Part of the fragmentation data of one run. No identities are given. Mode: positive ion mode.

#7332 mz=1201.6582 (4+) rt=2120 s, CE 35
LARGE, over 20%:
1040.424	1243.169	1248.984	1255.216	1349.677	1387.544	1459.340	1465.403
MEDIUM, 5 to 20%:
857.386	875.839	1005.264	1008.377	1022.420	1049.476	1094.520	1157.769	1159.588	1161.941	1168.747	1172.177	1249.712	1292.387	1313.570	1356.457	1381.222	1386.844	1404.061	1411.362	1416.181	1426.855	1460.168	1492.248	1495.000	1617.491	1674.042	1882.438

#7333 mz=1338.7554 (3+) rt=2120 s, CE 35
LARGE, over 20%:
1625.325
MEDIUM, 5 to 20%:
610.086	1121.936	1199.865	1476.572	1477.193	1479.801	1980.559
SMALL, up to 5%:
1062.132	1426.498	1682.322

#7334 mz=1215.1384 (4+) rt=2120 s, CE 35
LARGE, over 20%:
1462.674	1463.281	1519.525	1620.657	1766.147	1774.511	1775.406
MEDIUM, 5 to 20%:
544.223	637.031	654.791	949.038	1094.342	1183.450	1196.984	1268.296	1287.417	1295.953	1296.920	1308.694	1361.101	1369.729	1453.113	1453.914	1462.029	1477.598	1483.670	1518.546	1560.918	1569.789	1570.437	1611.773	1621.473	1726.535	1766.829	1810.706	1905.013

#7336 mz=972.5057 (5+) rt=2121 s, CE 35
LARGE, over 20%:
595.459	637.115	638.977	646.026	655.153	752.965	809.476	865.890	892.808	901.403	902.164	1103.856	1108.667	1112.721	1132.012	1132.631	1167.390	1168.223	1169.410	1183.943	1196.792	1268.028	1296.071	1296.938	1369.573	1370.354	1462.486	1463.132	1463.738
MEDIUM, 5 to 20%:
601.404	707.028	939.333	955.283	1051.273	1071.191	1107.887

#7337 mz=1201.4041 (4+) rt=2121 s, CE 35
LARGE, over 20%:
1022.390	1040.260	1112.878	1184.679	1249.411	1255.095	1381.231	1456.640	1459.557	1465.298	1493.388	1739.425	1748.404
MEDIUM, 5 to 20%:
911.096	949.448	977.430	1003.634	1023.427	1041.100	1105.662	1131.750	1142.972	1155.877	1166.358	1169.506	1177.621	1250.687	1299.442	1356.237	1387.277	1416.529	1422.423	1454.177	1552.818	1818.346	1830.873

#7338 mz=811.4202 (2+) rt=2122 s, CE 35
LARGE, over 20%:
666.062	680.115	722.763	736.319	737.057	788.128	1164.560
MEDIUM, 5 to 20%:
308.169	681.059	727.745	738.036	789.090	793.133	794.002	801.706	994.381	1065.504	1066.617	1165.630	1221.584	1222.580
SMALL, up to 5%:
456.162	667.127	682.544	728.404	995.401	1166.591

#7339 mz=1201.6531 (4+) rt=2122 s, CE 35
LARGE, over 20%:
773.705	1254.968	1255.597	1268.399	1349.471	1386.948	1416.101	1436.296	1453.226	1465.134	1492.703
MEDIUM, 5 to 20%:
480.694	744.972	761.792	985.860	1018.299	1022.960	1059.932	1091.644	1096.176	1249.312	1309.010	1337.451	1393.786	1424.684	1458.972	1495.046	1495.922	1496.956	1527.367	1558.831	1591.359	1622.949	1639.956	1739.484	1747.755

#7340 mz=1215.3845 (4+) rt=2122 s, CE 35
LARGE, over 20%:
1296.570	1370.007	1462.520	1463.208	1483.373	1519.567	1766.701	1774.714	1775.681
MEDIUM, 5 to 20%:
544.304	636.725	672.442	809.514	882.296	1050.678	1094.170	1115.428	1132.378	1162.451	1168.051	1184.257	1258.930	1287.783	1308.646	1309.625	1361.335	1454.412	1497.060	1561.512	1570.410	1620.604	1676.754	1677.525	1757.298	1765.564	1810.994

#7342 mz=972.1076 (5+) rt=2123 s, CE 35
LARGE, over 20%:
595.521	601.242	638.988	654.809	707.311	756.307	835.829	901.559	949.128	1054.220	1060.056	1108.394	1112.806	1132.297	1167.507	1168.274	1196.643	1267.716	1287.931	1296.115	1296.735	1297.502	1369.902	1370.760	1462.659	1463.459
MEDIUM, 5 to 20%:
752.791	865.546	1071.722	1105.422	1133.093	1166.885	1183.721	1184.413	1197.300	1360.686

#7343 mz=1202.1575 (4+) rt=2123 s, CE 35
LARGE, over 20%:
632.644	672.310	866.257	948.993	978.930	1022.433	1023.299	1040.282	1133.830	1162.942	1169.864	1249.520	1274.093	1315.459	1326.455	1381.691	1416.235	1436.066	1448.233	1459.290	1465.187	1497.602	1534.461	1739.771	1748.277	1748.992
MEDIUM, 5 to 20%:
500.733	614.880	626.660	918.276	1048.771	1116.995	1134.972	1140.968	1403.940	1465.927

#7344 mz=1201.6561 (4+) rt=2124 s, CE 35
LARGE, over 20%:
1022.248	1040.433	1123.851	1254.823	1325.614	1387.129	1416.085	1459.044	1465.118
MEDIUM, 5 to 20%:
722.387	828.492	839.273	908.493	1049.167	1054.676	1115.670	1133.695	1140.606	1153.109	1162.290	1187.774	1228.295	1249.018	1308.817	1373.915	1453.849	1464.453	1475.597	1537.719	1560.158	1576.179	1649.740	1739.281	1748.720	1854.433	1882.091

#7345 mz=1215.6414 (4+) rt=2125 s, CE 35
LARGE, over 20%:
1183.727	1296.106	1308.561	1370.151	1462.544	1463.451	1519.478	1569.935	1620.743	1775.112	1775.928
MEDIUM, 5 to 20%:
544.322	637.215	883.514	958.103	1159.430	1162.867	1167.472	1173.965	1184.530	1197.213	1287.623	1309.663	1405.570	1424.667	1454.461	1464.481	1473.663	1483.360	1484.184	1520.323	1677.094	1678.032	1757.933	1766.109	1767.105

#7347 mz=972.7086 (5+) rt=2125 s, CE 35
LARGE, over 20%:
595.574	601.576	639.175	707.215	753.127	901.624	949.096	1108.552	1112.473	1113.320	1131.534	1132.331	1133.142	1167.733	1168.663	1184.165	1287.604	1295.991	1296.826	1369.563	1370.370	1462.548	1463.501
MEDIUM, 5 to 20%:
655.138	707.882	756.275	798.311	876.623	958.246	1054.417	1060.317	1071.714	1196.777	1224.743	1361.447	1464.390

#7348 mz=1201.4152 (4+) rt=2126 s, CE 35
LARGE, over 20%:
967.179	1022.453	1040.393	1165.921	1168.390	1245.797	1249.198	1254.959	1337.780	1381.362	1387.267	1416.216	1459.154	1465.247
MEDIUM, 5 to 20%:
422.123	544.327	566.499	654.957	727.596	773.416	907.152	958.540	1005.662	1105.497	1122.089	1124.374	1140.831	1144.345	1244.732	1269.750	1297.962	1367.996	1382.990	1436.022	1493.094	1748.024

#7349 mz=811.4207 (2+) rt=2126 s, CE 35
LARGE, over 20%:
679.921	680.540	736.615
MEDIUM, 5 to 20%:
666.050	722.413	723.136	737.617	787.928	788.727	793.590	801.743	1065.503	1164.544	1165.550	1221.624
SMALL, up to 5%:
728.139	994.565	1066.486	1222.531

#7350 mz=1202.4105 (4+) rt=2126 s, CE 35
LARGE, over 20%:
1022.432	1081.629	1169.292	1255.409	1387.213	1416.599	1465.531	1748.629
MEDIUM, 5 to 20%:
800.630	999.335	1000.943	1024.496	1040.252	1116.252	1123.812	1135.714	1139.137	1162.427	1168.362	1170.332	1243.613	1249.516	1261.233	1268.999	1289.843	1309.023	1334.671	1343.305	1349.836	1350.607	1459.469	1460.126	1492.111	1544.768	1749.355	1964.230

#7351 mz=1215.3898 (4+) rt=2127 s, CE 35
LARGE, over 20%:
1369.604	1462.676	1463.402	1483.549	1519.559	1766.293	1775.225	1776.029
MEDIUM, 5 to 20%:
544.453	637.002	850.788	949.286	967.097	1059.688	1132.152	1167.601	1183.679	1190.439	1197.117	1268.046	1273.203	1287.661	1295.822	1296.663	1308.690	1326.447	1370.469	1453.640	1454.668	1510.325	1520.327	1570.922	1611.970	1620.220	1621.066	1774.043

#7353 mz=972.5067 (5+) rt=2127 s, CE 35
LARGE, over 20%:
595.457	707.179	752.955	901.629	949.140	1108.461	1112.941	1131.849	1132.775	1167.523	1168.368	1296.332	1369.642	1370.318	1462.569	1463.476
MEDIUM, 5 to 20%:
637.246	639.128	645.786	655.006	756.071	809.841	836.068	955.520	957.859	1054.355	1071.793	1174.112	1183.815	1196.631	1197.407	1224.549	1267.831	1287.720	1297.177	1570.564

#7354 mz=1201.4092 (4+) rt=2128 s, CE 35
LARGE, over 20%:
1022.347	1040.402	1168.595	1255.295	1387.245	1459.622	1465.354
MEDIUM, 5 to 20%:
637.997	644.128	739.460	842.639	859.953	892.653	1162.134	1170.506	1171.537	1182.526	1308.688	1326.446	1327.135	1338.326	1349.317	1387.892	1416.755	1426.750	1436.142	1454.239	1492.808	1543.399	1589.220	1593.745	1614.294	1627.599	1731.001	1749.050	1784.453

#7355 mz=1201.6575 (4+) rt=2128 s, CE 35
LARGE, over 20%:
410.175	859.931	927.599	1040.571	1049.742	1184.062	1255.019	1349.344	1387.146	1435.596	1465.315	1560.498	1624.838
MEDIUM, 5 to 20%:
596.326	619.409	778.263	782.111	883.482	967.195	1023.536	1046.134	1143.562	1157.788	1300.677	1318.839	1330.552	1386.018	1416.107	1429.482	1469.414	1523.669	1543.107	1666.888	1683.490	1689.691	1882.250

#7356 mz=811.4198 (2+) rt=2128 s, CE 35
LARGE, over 20%:
680.091	736.612
MEDIUM, 5 to 20%:
666.105	681.084	722.380	723.249	737.597	788.124	793.193	802.076	1065.488	1164.586	1165.560	1221.543	1222.573
SMALL, up to 5%:
308.177	727.703	789.042	794.033	994.521	1066.495	1166.657

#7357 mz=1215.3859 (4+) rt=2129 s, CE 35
LARGE, over 20%:
1462.987	1775.352
MEDIUM, 5 to 20%:
544.142	636.924	645.917	958.287	1132.239	1166.626	1167.681	1177.851	1183.800	1267.547	1296.276	1308.645	1325.963	1369.500	1370.147	1428.378	1453.706	1454.749	1462.002	1463.844	1477.102	1483.549	1519.145	1519.995	1570.210	1620.322	1621.176	1677.541	1753.322	1765.790	1766.569	1774.216	1810.760	1905.135

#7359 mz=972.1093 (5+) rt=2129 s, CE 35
LARGE, over 20%:
595.420	639.177	707.409	753.051	756.316	901.681	949.179	1112.799	1132.175	1132.891	1167.718	1168.519	1267.834	1296.063	1296.921	1369.903	1462.515	1463.250	1463.932
MEDIUM, 5 to 20%:
645.912	655.038	809.798	835.917	876.607	892.485	939.367	958.354	1071.587	1108.495	1173.987	1183.681	1184.999	1196.693	1295.425	1360.974	1370.956

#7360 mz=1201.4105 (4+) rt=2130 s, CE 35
LARGE, over 20%:
1022.181	1039.825	1040.565	1245.907	1255.148	1325.712	1387.267	1459.177	1465.143
MEDIUM, 5 to 20%:
646.002	823.247	826.933	851.314	1058.299	1110.919	1134.497	1149.536	1165.832	1168.627	1179.993	1219.392	1243.318	1314.332	1349.318	1409.781	1416.009	1435.691	1454.310	1455.714	1482.022	1516.417	1543.003	1616.658	1651.703	1808.902	1882.644

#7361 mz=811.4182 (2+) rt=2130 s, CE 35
LARGE, over 20%:
680.122	736.319	737.016	788.148	1164.495
MEDIUM, 5 to 20%:
666.133	680.970	722.675	727.673	737.997	789.128	793.703	801.786	994.394	1065.497	1066.496	1165.561	1166.561	1221.530	1222.647
SMALL, up to 5%:
308.262	456.237	667.004	723.622	728.510	792.853	794.424

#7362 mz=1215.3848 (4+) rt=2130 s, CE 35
LARGE, over 20%:
1370.196	1453.812	1462.568	1463.367	1483.353	1570.136	1620.376	1774.558	1775.522
MEDIUM, 5 to 20%:
544.224	636.688	645.867	882.364	1042.190	1094.631	1132.316	1184.007	1296.134	1308.693	1309.756	1326.096	1369.330	1405.766	1454.600	1461.453	1477.402	1518.820	1519.547	1520.168	1621.195	1676.542	1677.598	1731.265	1765.894	1766.778	1810.851

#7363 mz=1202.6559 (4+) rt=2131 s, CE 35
LARGE, over 20%:
1081.555	1255.589	1350.260	1387.726	1466.129
MEDIUM, 5 to 20%:
1040.498	1041.489	1042.541	1159.908	1161.266	1166.339	1169.335	1249.822	1256.476	1327.452	1376.196	1381.574	1388.470	1416.727	1422.292	1436.563	1453.519	1456.315	1459.651	1460.510	1465.431	1497.850	1740.586	1748.757	1749.574	1883.285
SMALL, up to 5%:
984.108	1024.058	1119.706	1576.196	1750.425

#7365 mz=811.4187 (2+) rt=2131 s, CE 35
LARGE, over 20%:
680.088	736.571
MEDIUM, 5 to 20%:
666.103	680.906	722.577	737.524	788.108	789.045	793.186	801.755	1065.495	1164.543	1165.569	1221.526
SMALL, up to 5%:
723.581	728.183	793.883	994.500	1066.551	1166.676	1222.588

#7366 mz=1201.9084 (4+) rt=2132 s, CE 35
LARGE, over 20%:
794.985	936.230	1023.059	1024.793	1081.849	1156.405	1169.309	1182.692	1183.427	1253.626	1255.585	1308.621	1386.868	1416.261	1440.761	1459.530	1465.237	1492.682	1739.288	1748.498	1832.125
MEDIUM, 5 to 20%:
645.241	766.135	792.281	889.239	893.020	901.262	1004.051	1040.412	1041.449	1166.370	1218.148	1249.907	1349.568	1481.751	1750.377

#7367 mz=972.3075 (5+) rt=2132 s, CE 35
LARGE, over 20%:
639.189	707.144	949.010	1112.739	1132.112	1167.921	1296.257	1369.858	1463.190	1463.795
MEDIUM, 5 to 20%:
544.196	595.367	601.439	645.880	654.838	753.597	756.224	809.744	835.945	901.397	902.216	1054.291	1071.600	1108.353	1133.161	1167.305	1173.843	1183.957	1196.763	1223.986	1267.503	1287.232	1297.143	1360.970	1370.777	1462.499

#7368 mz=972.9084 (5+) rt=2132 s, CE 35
LARGE, over 20%:
595.481	639.160	756.326	901.561	949.265	1108.779	1112.983	1132.228	1167.868	1183.910	1295.959	1296.763	1297.613	1370.239	1371.114	1462.978	1463.843
MEDIUM, 5 to 20%:
601.786	707.070	753.043	809.588	835.886	876.672	892.431	910.656	1071.621	1103.822	1107.981	1133.173	1168.856	1184.815	1197.561	1267.766	1287.503	1369.550	1462.285

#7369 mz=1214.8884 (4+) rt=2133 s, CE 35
LARGE, over 20%:
1296.522	1369.727	1454.415	1462.547	1463.400	1570.424	1620.529	1766.411	1774.877	1775.590
MEDIUM, 5 to 20%:
544.186	636.782	1168.264	1173.750	1183.895	1287.312	1308.689	1309.590	1326.172	1360.571	1439.135	1453.508	1477.503	1483.304	1483.981	1510.485	1519.090	1520.070	1561.171	1611.662	1619.796	1621.393	1668.566	1744.447	1765.754	1767.111

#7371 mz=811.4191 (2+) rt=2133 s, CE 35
LARGE, over 20%:
680.094	736.586	737.495
MEDIUM, 5 to 20%:
666.062	681.106	722.688	788.107	793.199	801.812	1065.465	1164.548	1165.552	1221.517	1222.586
SMALL, up to 5%:
727.729	788.896	793.987	1066.572	1166.648

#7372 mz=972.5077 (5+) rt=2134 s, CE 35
LARGE, over 20%:
595.593	601.462	638.937	655.081	707.153	752.995	756.080	876.644	902.137	948.898	1054.346	1108.348	1113.052	1132.294	1133.071	1167.649	1168.272	1267.975	1296.060	1296.882	1369.771	1370.553	1462.990	1463.921
MEDIUM, 5 to 20%:
645.073	836.086	901.459	933.632	1060.858	1105.239	1112.380	1131.674	1167.038	1173.943	1184.080	1196.750

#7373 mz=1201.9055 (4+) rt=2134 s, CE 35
LARGE, over 20%:
631.474	794.560	958.600	1021.516	1022.376	1061.188	1122.506	1124.224	1141.569	1165.994	1169.682	1186.876	1253.954	1301.791	1309.835	1350.981	1355.113	1373.939	1380.962	1388.490	1404.792	1416.681	1436.755	1494.295	1510.705	1543.679	1545.514	1561.494	1593.135	1593.971	1666.164	1730.384	1748.946	1810.410	1834.998	1874.046

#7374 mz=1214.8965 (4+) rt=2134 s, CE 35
LARGE, over 20%:
636.973	1370.812	1454.531	1462.778	1463.452	1483.764	1570.130	1620.609	1766.009	1767.043	1775.229	1776.110
MEDIUM, 5 to 20%:
544.322	882.359	883.384	1049.416	1132.201	1167.622	1168.722	1174.452	1183.903	1184.689	1287.448	1296.473	1297.208	1308.708	1326.452	1369.993	1444.967	1464.288	1477.965	1519.593	1520.412	1621.401	1776.922	1811.575

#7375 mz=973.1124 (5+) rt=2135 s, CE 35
LARGE, over 20%:
595.423	601.494	639.013	707.226	901.686	948.896	1108.441	1113.033	1132.288	1133.163	1167.972	1168.955	1174.122	1183.982	1224.682	1295.997	1296.615	1297.279	1369.962	1370.835	1462.956	1463.914
MEDIUM, 5 to 20%:
596.152	654.961	753.212	836.102	902.417	949.556	955.510	958.144	1071.604	1105.739	1196.637	1197.505	1454.527	1570.671

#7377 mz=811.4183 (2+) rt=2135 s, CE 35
LARGE, over 20%:
680.129	736.601	737.496
MEDIUM, 5 to 20%:
665.757	666.592	681.014	722.575	788.172	789.209	793.711	801.679	1065.512	1164.563	1165.607	1221.586
SMALL, up to 5%:
727.567	793.110	994.473	1066.487	1166.623	1222.572

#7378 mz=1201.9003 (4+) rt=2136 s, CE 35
LARGE, over 20%:
501.243	579.313	582.086	627.696	660.362	678.343	798.479	945.413	1022.697	1023.659	1101.709	1105.040	1115.847	1123.281	1140.252	1142.979	1144.060	1163.315	1164.396	1165.628	1183.043	1183.787	1290.239	1326.304	1351.498	1416.725	1460.205	1507.704	1618.263	1709.412	1739.442	1794.820	1825.390	1830.471	1882.870
MEDIUM, 5 to 20%:
949.655

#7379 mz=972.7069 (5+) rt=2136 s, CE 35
LARGE, over 20%:
595.487	601.460	639.204	836.085	901.707	949.346	1071.571	1108.156	1112.900	1131.803	1132.758	1167.347	1168.398	1173.943	1183.960	1296.130	1296.938	1369.773	1370.771	1462.404	1463.398
MEDIUM, 5 to 20%:
645.902	655.064	707.144	775.175	809.652	892.634	950.111	1047.175	1054.275	1061.012	1094.182	1196.888	1287.390	1464.255	1570.525

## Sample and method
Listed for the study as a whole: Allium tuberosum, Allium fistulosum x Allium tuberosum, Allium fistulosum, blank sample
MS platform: LTQ-FT (Thermo Fisher Scientific)
Sample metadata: cultivar: Kinumidori; tissue: leaf; organism: Allium tuberosum
Data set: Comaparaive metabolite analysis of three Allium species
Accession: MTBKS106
